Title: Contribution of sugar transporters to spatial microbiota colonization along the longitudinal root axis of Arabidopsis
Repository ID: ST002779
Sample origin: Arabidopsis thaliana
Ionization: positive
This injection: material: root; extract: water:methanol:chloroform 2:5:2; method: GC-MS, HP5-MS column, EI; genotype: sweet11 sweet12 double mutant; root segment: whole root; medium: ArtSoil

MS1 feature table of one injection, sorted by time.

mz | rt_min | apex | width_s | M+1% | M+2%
205.0 | 10.40 | 1.6e3 | 2 | - | -
227.1 | 10.40 | 2.8e3 | 1 | - | -
257.0 | 10.43 | 2.9e3 | 2 | - | -
142.0 | 10.44 | 3.3e3 | 2 | - | -
258.0 | 10.46 | 1.8e3 | 1 | - | -
156.0 | 10.50 | 2.0e3 | 3 | - | -
146.1 | 10.51 | 1.5e3 | 3 | - | -
117.0 | 10.51 | 6.9e3 | 2 | - | -
132.0 | 10.51 | 3.3e3 | 2 | - | -
118.0 | 10.51 | 1.5e3 | 3 | - | -
229.1 | 10.52 | 8.7e3 | 2 | 19 | 13
201.0 | 10.52 | 1.7e3 | 2 | 21 | -
185.1 | 10.52 | 1.5e3 | 2 | - | -
145.0 | 10.52 | 1.5e3 | 2 | - | -
129.0 | 10.52 | 2.9e3 | 2 | - | -
218.1 | 10.53 | 3.0e3 | 2 | - | -
142.0 | 10.54 | 2.9e3 | 2 | - | -
71.0 | 10.56 | 1.7e3 | 3 | - | -
70.0 | 10.57 | 2.4e3 | 2 | - | -
283.1 | 10.57 | 5.8e3 | 1 | 25 | 12
82.0 | 10.57 | 1.8e3 | 2 | - | -
224.0 | 10.57 | 9.1e3 | 1 | 21 | 9
129.0 | 10.57 | 6.4e3 | 2 | - | -
157.0 | 10.57 | 4.2e3 | 2 | 18 | -
337.1 | 10.57 | 3.4e3 | 1 | 27 | 13
352.1 | 10.58 | 2.6e3 | 2 | 26 | 10
83.1 | 10.58 | 1.7e3 | 2 | - | -
111.0 | 10.58 | 1.7e3 | 2 | - | -
209.0 | 10.60 | 2.2e3 | 2 | 17 | 28
128.0 | 10.61 | 1.9e3 | 2 | - | -
350.1 | 10.64 | 7.2e3 | 2 | 34 | 23
142.0 | 10.66 | 2.2e3 | 2 | - | -
144.0 | 10.66 | 1.9e3 | 2 | - | -
160.0 | 10.66 | 1.8e3 | 3 | - | -
70.0 | 10.72 | 1.8e3 | 2 | - | -
281.0 | 10.72 | 3.0e3 | 3 | - | -
71.1 | 10.72 | 9.8e3 | 2 | - | -
72.1 | 10.72 | 9.1e3 | 2 | - | -
255.1 | 10.72 | 7.2e3 | 2 | 25 | 28
299.0 | 10.72 | 1.6e3 | 2 | 34 | -
173.1 | 10.77 | 4.0e3 | 2 | - | -
191.0 | 10.77 | 2.9e3 | 2 | 21 | -
189.0 | 10.77 | 1.6e3 | 2 | - | -
103.0 | 10.78 | 5.5e3 | 2 | - | -
133.0 | 10.78 | 4.1e3 | 2 | - | -
229.1 | 10.78 | 3.7e3 | 2 | - | -
172.0 | 10.78 | 3.2e3 | 2 | - | -
257.0 | 10.78 | 1.9e3 | 1 | 24 | -
114.9 | 10.78 | 1.7e3 | 2 | - | -
89.0 | 10.78 | 1.5e3 | 2 | - | -
139.0 | 10.78 | 4.6e3 | 1 | 17 | -
100.0 | 10.78 | 2.1e3 | 2 | - | -
211.0 | 10.79 | 3.3e3 | 2 | 18 | 20
179.0 | 10.79 | 3.0e3 | 2 | 20 | 15
253.0 | 10.79 | 1.5e3 | 2 | - | -
142.0 | 10.82 | 4.8e3 | 2 | - | -
206.0 | 10.82 | 4.3e3 | 2 | - | -
283.1 | 10.82 | 2.8e3 | 2 | 33 | -
337.1 | 10.82 | 2.7e3 | 1 | 25 | 20
352.1 | 10.82 | 2.0e3 | 1 | 33 | -
100.0 | 10.83 | 4.5e3 | 2 | - | -
243.0 | 10.83 | 2.5e3 | 2 | 25 | 28
188.0 | 10.86 | 1.6e3 | 2 | - | -
89.0 | 10.87 | 1.5e3 | 2 | - | -
97.0 | 10.87 | 2.0e3 | 3 | - | -
199.0 | 10.87 | 1.6e3 | 3 | - | -
103.0 | 10.88 | 5.1e3 | 2 | - | -
262.1 | 10.88 | 3.9e3 | 2 | - | -
173.0 | 10.88 | 3.3e3 | 2 | 20 | -
172.0 | 10.88 | 2.3e3 | 2 | - | -
386.0 | 10.89 | 2.4e3 | 2 | - | -
155.9 | 10.89 | 1.8e3 | 2 | - | -
207.0 | 10.89 | 1.2e4 | 4 | 21 | -
325.0 | 10.89 | 9.8e3 | 2 | - | -
252.9 | 10.89 | 1.9e3 | 3 | 27 | -
330.9 | 10.89 | 1.8e3 | 2 | 17 | -
386.9 | 10.89 | 1.7e3 | 2 | - | -
296.9 | 10.89 | 1.6e3 | 2 | 30 | -
383.0 | 10.90 | 8.0e3 | 2 | 41 | -
249.0 | 10.90 | 4.7e3 | 2 | 25 | -
326.0 | 10.90 | 3.9e3 | 2 | - | -
295.0 | 10.90 | 2.1e3 | 2 | 30 | -
385.0 | 10.90 | 6.3e3 | 2 | - | -
251.0 | 10.90 | 3.6e3 | 2 | - | -
487.0 | 10.90 | 2.3e3 | 2 | - | -
87.0 | 10.90 | 1.7e3 | 4 | - | -
271.0 | 10.90 | 6.2e3 | 2 | 27 | 18
98.0 | 10.91 | 1.9e3 | 2 | - | -
135.0 | 10.92 | 6.3e3 | 2 | 16 | -
129.0 | 10.92 | 6.0e3 | 2 | - | -
151.0 | 10.92 | 3.1e3 | 2 | - | -
61.0 | 10.92 | 3.0e3 | 2 | - | -
70.0 | 10.92 | 2.1e3 | 3 | - | -
306.1 | 10.93 | 1.4e4 | 2 | - | -
319.1 | 10.93 | 1.3e4 | 2 | 27 | 17
143.0 | 10.93 | 1.3e4 | 2 | 15 | 20
72.1 | 10.93 | 1.1e4 | 2 | - | -
134.0 | 10.93 | 1.1e4 | 2 | - | -
305.1 | 10.93 | 8.8e3 | 2 | - | -
116.0 | 10.93 | 5.3e3 | 2 | - | -
